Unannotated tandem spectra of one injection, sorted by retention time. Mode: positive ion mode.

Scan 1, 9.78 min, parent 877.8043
strong (>30%): 860.5795 604.4841 603.5125 578.4575 577.3995
medium (5-30%): 580.4052 579.4371
weak (<5%): 602.4536 576.5500 575.4092

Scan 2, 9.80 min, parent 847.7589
strong (>30%): 830.6391 602.5759 576.3668 575.4971 574.4155 573.4447 550.4565 549.3884 548.3947
medium (5-30%): 812.6954 601.6839 577.7093 547.3907 313.2755
weak (<5%): 578.5568

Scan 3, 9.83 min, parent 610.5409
strong (>30%): 575.3591 355.0042 313.1735
medium (5-30%): 593.1617 356.0760 337.3021 280.9944 266.9376 221.1139
weak (<5%): 593.6932 592.4882 542.7297 371.0106 311.3802

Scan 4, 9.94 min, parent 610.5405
strong (>30%): 575.3545 355.0049 313.2161
medium (5-30%): 593.3269 371.0826 339.1800 337.3254 311.2273 267.0310
weak (<5%): 592.4252 221.0828

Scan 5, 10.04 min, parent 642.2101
strong (>30%): 592.6160 444.9341 370.9912 369.2869 355.0671
medium (5-30%): 624.5762 606.9056 467.4933 466.4178 370.1997 368.2867 342.2826 341.2553 281.0983 266.9490 223.0857 207.1272
weak (<5%): 623.5389 609.4984 573.7198 519.1093 494.4314 429.0424 367.3062

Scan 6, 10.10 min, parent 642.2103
strong (>30%): 592.5297 444.8806 370.8889 355.0050
medium (5-30%): 624.3970 606.9490 593.1754 467.4608 453.3237 369.1628 368.2565 367.3661 342.2046 341.2475 223.2003 207.0429
weak (<5%): 625.4550

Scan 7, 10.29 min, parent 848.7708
strong (>30%): 575.3931 551.4261
medium (5-30%): 831.5635 577.4159 549.3742
weak (<5%): 603.4380 574.4190

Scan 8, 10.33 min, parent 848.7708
strong (>30%): 575.3940 551.4146
medium (5-30%): 831.5194 577.3953 549.4254
weak (<5%): 603.4598 574.3929

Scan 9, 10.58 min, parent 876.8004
strong (>30%): 859.5759 603.4415 577.3956
medium (5-30%): 817.4346 602.5082 579.5259 578.6498 576.4160 575.4796
weak (<5%): 789.5406 601.6047 550.6835

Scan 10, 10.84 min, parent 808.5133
strong (>30%): 623.3870
medium (5-30%): 662.3923 661.3058 651.3966 622.1587 184.0850
weak (<5%): 761.5592 710.4261 666.3665 650.2682 649.4020 621.2079

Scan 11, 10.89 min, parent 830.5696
strong (>30%): 743.3405 685.4737 645.3466
medium (5-30%): 812.5505 811.5115 784.4318 770.3141 732.4626 684.4852 674.2831 623.4654 605.4201 604.7287 550.2625 520.3936 502.4295 207.8978
weak (<5%): 663.7914 647.5159 646.9330 644.4105 634.5190 568.3013 552.2976 529.3423 526.2928 185.0895

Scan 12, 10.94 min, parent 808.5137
strong (>30%): 623.3798
medium (5-30%): 662.3734 661.3851 651.2927 622.1234 184.0682
weak (<5%): 761.5291 710.4404 666.2704 650.2775 538.1762 313.2131 185.1309

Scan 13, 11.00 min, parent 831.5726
strong (>30%): 744.3936 743.2678 646.5287 645.3976 550.3089 520.2200 502.4381
medium (5-30%): 813.5516 771.1667 770.6219 762.6594 732.5090 730.4982 686.5557 685.2576 648.5038 647.6140 624.4482 623.7080 623.1479 609.6401 606.2307 605.1817 602.5584 594.3672 574.7087 568.6957 568.0963 551.2715 539.0880 531.4979 507.4687 503.3601 499.9566 208.0318
weak (<5%): 494.2567

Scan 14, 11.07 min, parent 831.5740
strong (>30%): 743.3389 646.5486 645.4246 605.2768 550.2003 520.0941 502.3822
medium (5-30%): 813.5311 812.2634 771.3293 762.9281 744.4981 732.4549 685.3061 623.3297 575.6102 568.3570 552.3246 551.3547 532.8190 526.4712 208.0298 185.1212
weak (<5%): 785.4871 647.3673 623.8504 603.5536 569.3890 557.4789 521.8279 477.0832 428.4340 423.1960 373.2812

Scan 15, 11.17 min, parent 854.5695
strong (>30%): 795.2551 794.3044 786.3309
medium (5-30%): 767.5557 766.3644 670.4833 597.4543 591.2977 580.5499 579.4437 578.5265 568.2243 554.5432 526.3710
weak (<5%): 671.3371 550.3998

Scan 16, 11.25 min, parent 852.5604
strong (>30%): 793.3513 765.3910 578.4489 577.4608
medium (5-30%): 834.6123 669.4050 552.4442 551.4044

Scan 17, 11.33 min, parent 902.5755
strong (>30%): 884.6221 603.5124 602.4005 601.4852
medium (5-30%): 885.7974 866.9660 843.8121 623.5129 605.5433 604.6771
weak (<5%): 866.4082 782.6740 765.5901 629.4954 575.7273 430.4610 332.2224

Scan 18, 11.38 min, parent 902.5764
strong (>30%): 885.7781 884.6193 604.5044 603.4479 602.4547 601.5217
medium (5-30%): 866.6246 843.6583 621.4926 605.5244 575.6243

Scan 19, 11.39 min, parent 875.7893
strong (>30%): 858.5873 602.4624 601.3800 578.5365 576.4833 575.3627
medium (5-30%): 807.5687 788.5157 604.5936 577.4627

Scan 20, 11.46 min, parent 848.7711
strong (>30%): 575.3981 551.3687
medium (5-30%): 831.6818 577.5806 549.3632
weak (<5%): 780.4595 603.5504 313.2451

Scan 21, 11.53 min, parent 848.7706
strong (>30%): 575.4033 551.3780
medium (5-30%): 831.5054 577.4530 549.4153
weak (<5%): 780.5197 603.5837 574.5121

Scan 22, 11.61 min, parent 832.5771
strong (>30%): 552.3305 504.1218 487.2762 373.2507
medium (5-30%): 789.4882 773.2823 745.4767 744.3812 734.3690 696.0107 687.4458 647.4232 646.6024 625.6743 569.8998 551.5518 550.1805 530.3035 528.3337 522.3745 521.4650 520.4193 503.2776 502.4046 460.7230 439.3585 355.0796 281.1823 208.0021 186.1889
weak (<5%): 815.0555 649.1238 534.4144 527.4056 506.4924 482.2267

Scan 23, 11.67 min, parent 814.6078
strong (>30%): 755.2451 673.4153
medium (5-30%): 797.5350 756.6025 755.8885 672.4834 671.4654 631.5514 493.3650
weak (<5%): 796.3636

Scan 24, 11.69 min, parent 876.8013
strong (>30%): 859.5975 603.4571 577.4227
medium (5-30%): 602.4729 579.4377 578.4514 576.4411 575.4366
weak (<5%): 841.6126

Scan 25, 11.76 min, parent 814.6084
strong (>30%): 755.3182 673.3670
medium (5-30%): 797.6559 797.0342 756.5489 672.4095 631.5049 599.5078 515.3681
weak (<5%): 743.4496 652.3132 484.2810

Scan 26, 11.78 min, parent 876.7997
strong (>30%): 859.5867 603.4650 577.4303
medium (5-30%): 841.7069 602.5721 579.4023 576.4150 575.4968
weak (<5%): 808.3948 578.4209

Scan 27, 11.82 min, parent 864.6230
strong (>30%): 806.7204 804.3395 779.4927
medium (5-30%): 846.7774 818.5351 777.5981 752.5850 749.7770 745.4119 736.5875 643.6772 610.5024 578.6349 577.4926 566.4738 564.5450 264.3209 255.0435
weak (<5%): 776.8182 770.7273 576.3195

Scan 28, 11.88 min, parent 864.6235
strong (>30%): 806.5414 804.4490 779.5290 777.6037 590.4672
medium (5-30%): 846.9511 805.2662 782.2107 779.0088 608.3181 591.5072 589.2774 576.6287 564.7800
weak (<5%): 840.2728 812.7273 785.0000 502.1818 299.0909

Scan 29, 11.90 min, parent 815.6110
strong (>30%): 756.3653 674.4740
medium (5-30%): 797.6172 779.6901 757.4575 673.4839 632.5084 574.7808
weak (<5%): 755.3973 505.1442

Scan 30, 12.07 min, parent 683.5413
strong (>30%): 666.4248 648.4058 364.2587
medium (5-30%): 409.3757 366.3798 285.2212 283.1849 267.2243 201.1594
weak (<5%): 665.4177 577.5543 383.2690 281.2469 269.2273 265.1466

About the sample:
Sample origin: Mus musculus
Instrument: LTQ-FT Thermo Scientific
Material: hepatocyte lipid droplets
Genotype: wild type
Method: phospholipid positive mode LC-MS, FT-ICR
Treatment: fasted, normal chow diet
Dataset: MetaboLights MTBLS26 - GNPS Lipidomic analysis of lipid droplets from murine hepatocytes reveals distinct signatures for nutritional stress.
MassIVE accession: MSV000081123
